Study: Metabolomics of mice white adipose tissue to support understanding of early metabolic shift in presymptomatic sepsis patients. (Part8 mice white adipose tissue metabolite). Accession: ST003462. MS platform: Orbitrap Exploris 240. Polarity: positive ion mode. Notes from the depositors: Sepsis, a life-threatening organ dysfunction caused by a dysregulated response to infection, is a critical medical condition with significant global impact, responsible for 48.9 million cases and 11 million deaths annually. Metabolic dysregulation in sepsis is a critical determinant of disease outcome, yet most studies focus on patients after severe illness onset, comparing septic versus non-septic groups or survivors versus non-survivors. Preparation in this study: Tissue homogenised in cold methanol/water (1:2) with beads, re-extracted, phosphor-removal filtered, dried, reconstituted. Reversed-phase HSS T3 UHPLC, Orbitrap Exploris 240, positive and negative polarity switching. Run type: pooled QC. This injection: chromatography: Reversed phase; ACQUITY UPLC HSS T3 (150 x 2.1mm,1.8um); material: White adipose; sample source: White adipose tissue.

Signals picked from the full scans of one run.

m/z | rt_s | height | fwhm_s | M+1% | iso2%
338.342 | 482 | 1.0e7 | 20 | 23 | 3
72.081 | 482 | 5.6e6 | 438 | - | -
360.324 | 482 | 2.7e6 | 20 | 26 | -
288.290 | 484 | 1.0e6 | 6 | 18 | -
415.211 | 484 | 5.4e7 | 3 | 27 | 5
432.238 | 484 | 3.2e7 | 3 | 27 | 4
87.080 | 484 | 3.0e7 | 11 | - | -
119.086 | 484 | 2.3e6 | 3 | - | -
437.193 | 484 | 2.2e6 | 3 | 24 | -
446.254 | 484 | 2.0e6 | 3 | 26 | -
281.138 | 484 | 1.2e6 | 3 | - | -
302.269 | 484 | 1.2e6 | 3 | - | -
460.270 | 484 | 1.1e6 | 3 | - | -
219.138 | 485 | 2.3e6 | 4 | 16 | -
249.206 | 485 | 1.7e6 | 5 | 15 | -
287.269 | 488 | 1.0e7 | 3 | 16 | 2
231.159 | 488 | 3.3e6 | 3 | 11 | -
171.102 | 488 | 2.1e6 | 3 | - | -
288.290 | 488 | 3.9e6 | 3 | 16 | -
227.164 | 488 | 2.1e6 | 3 | 16 | -
209.154 | 488 | 1.6e6 | 3 | 13 | -
221.117 | 489 | 1.6e6 | 3 | 14 | -
278.209 | 489 | 1.4e6 | 3 | 19 | -
277.180 | 489 | 1.0e6 | 3 | - | -
101.096 | 490 | 6.0e6 | 16 | - | -
191.143 | 490 | 4.1e6 | 3 | 13 | -
256.227 | 490 | 3.1e6 | 3 | 16 | -
290.269 | 490 | 1.1e6 | 3 | 20 | -
172.170 | 490 | 2.6e6 | 3 | 10 | -
279.102 | 493 | 1.5e7 | 3 | 18 | 2
251.070 | 493 | 3.4e6 | 3 | 18 | -
347.125 | 493 | 1.2e6 | 4 | 20 | -
87.080 | 496 | 2.7e7 | 11 | - | -
325.143 | 496 | 5.6e6 | 3 | 23 | -
476.277 | 496 | 3.1e6 | 3 | 27 | -
579.863 | 496 | 9.8e5 | 3 | - | -
535.335 | 496 | 1.6e6 | 3 | 63 | -
513.322 | 496 | 1.4e6 | 3 | 52 | -
191.179 | 496 | 1.3e6 | 3 | - | -
225.061 | 496 | 1.2e6 | 3 | - | -
223.064 | 497 | 1.2e7 | 3 | - | -
297.082 | 497 | 5.1e6 | 3 | - | -
315.093 | 497 | 2.2e6 | 3 | 21 | 15
288.290 | 497 | 1.8e6 | 3 | 19 | -
224.062 | 497 | 1.5e6 | 3 | - | -
288.253 | 497 | 1.5e6 | 3 | - | -
337.075 | 497 | 1.4e6 | 3 | 21 | -
299.062 | 497 | 1.4e6 | 3 | - | -
491.309 | 497 | 1.3e6 | 3 | 57 | -
332.120 | 497 | 1.3e6 | 3 | 18 | -
469.296 | 497 | 1.1e6 | 4 | - | -
298.082 | 497 | 1.0e6 | 3 | - | -
645.401 | 499 | 1.1e6 | 3 | 77 | -
601.374 | 500 | 2.1e6 | 3 | 69 | -
623.388 | 500 | 1.6e6 | 3 | 67 | -
209.190 | 500 | 1.4e6 | 3 | - | -
191.179 | 500 | 1.3e6 | 3 | 19 | -
535.335 | 501 | 3.6e6 | 3 | 49 | -
557.348 | 501 | 2.7e6 | 4 | 69 | -
579.361 | 501 | 2.6e6 | 3 | 60 | -
249.183 | 501 | 1.2e6 | 3 | 16 | -
491.309 | 501 | 3.3e6 | 3 | 49 | -
513.322 | 501 | 3.1e6 | 4 | 68 | -
327.078 | 501 | 2.7e6 | 3 | 18 | -
294.206 | 501 | 1.3e6 | 3 | 15 | -
87.080 | 502 | 2.6e7 | 3 | - | -
469.296 | 502 | 2.7e6 | 3 | 48 | -
447.283 | 502 | 2.0e6 | 4 | 54 | -
788.479 | 502 | 1.6e6 | 3 | 46 | 10
425.270 | 502 | 1.4e6 | 3 | 42 | -
832.505 | 502 | 1.2e6 | 3 | 43 | 14
700.427 | 503 | 2.1e6 | 3 | 41 | -
744.453 | 503 | 2.1e6 | 4 | 39 | 12
656.401 | 503 | 2.1e6 | 3 | 39 | 9
231.159 | 503 | 1.4e6 | 3 | 13 | -
612.374 | 503 | 1.8e6 | 3 | 34 | -
568.348 | 503 | 1.3e6 | 3 | 33 | -
309.206 | 504 | 2.0e6 | 3 | 18 | -
345.275 | 505 | 3.1e6 | 3 | 20 | -
189.073 | 505 | 1.2e6 | 90 | - | -
239.164 | 506 | 1.9e6 | 3 | 14 | -
310.201 | 507 | 9.5e5 | 3 | 16 | -
198.185 | 507 | 1.1e6 | 3 | - | -
324.274 | 509 | 2.9e6 | 4 | 16 | -
291.195 | 509 | 1.2e6 | 4 | 21 | -
343.296 | 510 | 4.6e6 | 3 | 21 | -
299.162 | 511 | 3.6e6 | 3 | 19 | -
161.096 | 511 | 3.5e6 | 3 | 12 | -
277.180 | 511 | 3.1e6 | 3 | 18 | -
203.107 | 511 | 2.0e6 | 4 | 13 | -
354.285 | 511 | 1.9e6 | 4 | 19 | -
221.117 | 511 | 1.3e6 | 4 | 12 | -
73.065 | 515 | 6.3e6 | 5 | - | -
235.169 | 517 | 1.2e6 | 3 | 16 | -
302.305 | 518 | 3.9e6 | 3 | 21 | -
245.175 | 520 | 6.6e6 | 3 | 14 | -
115.039 | 520 | 4.9e6 | 3 | 5 | -
171.102 | 520 | 3.0e6 | 3 | 10 | -
249.185 | 526 | 3.5e6 | 3 | 16 | -
451.276 | 527 | 1.0e6 | 6 | 33 | -
87.080 | 528 | 3.2e7 | 26 | - | -
73.065 | 528 | 8.2e6 | 7 | - | -
444.362 | 528 | 1.1e6 | 6 | - | -
430.346 | 529 | 4.0e8 | 4 | 28 | 5
842.659 | 529 | 2.0e8 | 3 | 54 | 16
825.632 | 529 | 5.2e7 | 3 | 49 | 17
377.299 | 529 | 4.5e7 | 4 | 26 | 4
847.614 | 529 | 2.6e7 | 3 | 53 | 19
359.288 | 529 | 1.2e7 | 4 | 28 | 4
435.302 | 529 | 1.1e7 | 5 | 31 | 5
358.282 | 529 | 9.6e6 | 3 | - | -
395.309 | 529 | 9.0e6 | 4 | 28 | 4
93.630 | 529 | 8.8e6 | 3 | - | -
101.096 | 529 | 6.4e6 | 61 | - | -
93.741 | 529 | 4.5e6 | 3 | - | -
841.653 | 529 | 2.9e6 | 3 | - | -
879.552 | 529 | 2.5e6 | 3 | 45 | 24
540.269 | 529 | 2.3e6 | 5 | 49 | -
91.738 | 529 | 2.0e6 | 3 | - | -
376.293 | 529 | 2.0e6 | 3 | - | -
863.587 | 529 | 1.5e6 | 3 | - | -
93.628 | 529 | 1.4e6 | 3 | - | -
864.588 | 529 | 1.4e6 | 3 | 30 | -
93.853 | 529 | 1.1e6 | 3 | - | -
824.626 | 529 | 1.1e6 | 3 | - | -
94.180 | 529 | 9.6e5 | 3 | - | -
91.849 | 529 | 9.5e5 | 3 | - | -
202.078 | 529 | 3.5e6 | 4 | 12 | -
429.340 | 529 | 3.0e6 | 4 | - | -
467.239 | 529 | 2.2e6 | 5 | 26 | -
315.301 | 529 | 1.6e6 | 4 | - | -
203.086 | 529 | 1.1e6 | 4 | - | -
783.552 | 530 | 1.4e6 | 3 | - | -
331.248 | 530 | 1.3e7 | 3 | 20 | 3
257.211 | 530 | 1.4e6 | 3 | 19 | -
371.240 | 531 | 1.4e7 | 3 | 20 | 3
313.143 | 531 | 8.3e6 | 3 | 20 | -
91.054 | 531 | 3.6e6 | 3 | 8 | -
205.086 | 532 | 5.2e6 | 5 | 14 | -
310.310 | 532 | 1.2e6 | 9 | - | -
335.125 | 532 | 1.1e6 | 3 | 20 | -
149.023 | 532 | 8.0e6 | 4 | 8 | -
163.039 | 532 | 1.9e6 | 4 | - | -
279.159 | 533 | 7.1e6 | 4 | 17 | -
244.227 | 533 | 6.0e6 | 4 | 15 | -
266.209 | 533 | 1.2e6 | 3 | - | -
361.222 | 535 | 2.0e6 | 3 | 19 | -
259.190 | 536 | 5.2e6 | 4 | 15 | -
200.201 | 536 | 1.2e7 | 3 | 12 | -
389.112 | 536 | 5.4e6 | 3 | 34 | 18
297.082 | 536 | 4.7e6 | 4 | - | -
223.064 | 536 | 2.1e6 | 3 | - | -
222.183 | 536 | 1.5e6 | 3 | 13 | -
167.055 | 536 | 1.5e6 | 3 | - | -
371.101 | 536 | 1.1e6 | 4 | 29 | 20
298.082 | 536 | 9.9e5 | 4 | - | -
149.023 | 538 | 1.7e7 | 3 | 9 | -
279.159 | 538 | 1.4e7 | 3 | 17 | 2
205.086 | 538 | 1.3e7 | 3 | 13 | -
163.039 | 538 | 4.2e6 | 4 | 10 | -
301.141 | 538 | 3.0e6 | 3 | 17 | -
87.080 | 540 | 2.6e7 | 4 | - | -
185.117 | 540 | 2.3e6 | 4 | 11 | -
271.227 | 542 | 1.4e6 | 5 | 18 | -
297.204 | 543 | 3.0e6 | 3 | 16 | -
257.211 | 544 | 4.2e6 | 5 | 17 | -
191.086 | 544 | 2.0e6 | 3 | 17 | -
492.309 | 544 | 1.5e6 | 4 | 27 | -
233.190 | 544 | 1.3e6 | 3 | 21 | -
366.285 | 544 | 1.2e7 | 5 | 18 | 3
371.240 | 545 | 6.4e7 | 5 | 21 | 3
331.248 | 545 | 4.0e7 | 5 | 21 | 3
349.258 | 545 | 1.4e7 | 5 | 19 | 3
387.214 | 545 | 3.6e6 | 5 | 20 | 6
380.301 | 545 | 2.1e6 | 5 | 22 | -
87.080 | 546 | 2.8e7 | 6 | - | -
200.201 | 548 | 1.3e6 | 5 | 13 | -
416.367 | 548 | 3.3e6 | 3 | 25 | 4
440.268 | 552 | 2.5e6 | 4 | 22 | -
336.311 | 552 | 2.3e6 | 4 | 23 | -
443.205 | 552 | 2.3e6 | 4 | 19 | -
421.223 | 552 | 1.5e6 | 3 | 23 | -
291.253 | 552 | 1.2e6 | 9 | 17 | -
416.268 | 552 | 1.1e6 | 4 | 23 | -
319.284 | 552 | 9.7e5 | 4 | 20 | -
273.185 | 554 | 1.5e6 | 5 | 19 | -
87.080 | 555 | 2.9e7 | 4 | - | -
399.235 | 555 | 3.6e6 | 5 | 20 | -
394.280 | 555 | 1.2e6 | 5 | 19 | -
297.204 | 556 | 4.3e7 | 4 | 17 | 2
257.211 | 556 | 2.7e7 | 4 | 17 | 1
275.222 | 556 | 2.0e7 | 4 | 17 | 2
183.174 | 556 | 2.4e6 | 4 | 13 | -
571.418 | 556 | 2.4e6 | 3 | 34 | -
313.178 | 556 | 2.2e6 | 4 | 17 | 6
359.243 | 556 | 1.9e6 | 5 | 22 | -
292.248 | 556 | 1.3e6 | 4 | 18 | -
460.294 | 557 | 3.7e6 | 3 | 23 | 4
380.337 | 557 | 3.6e6 | 3 | 22 | -
465.249 | 557 | 1.2e6 | 4 | 23 | -
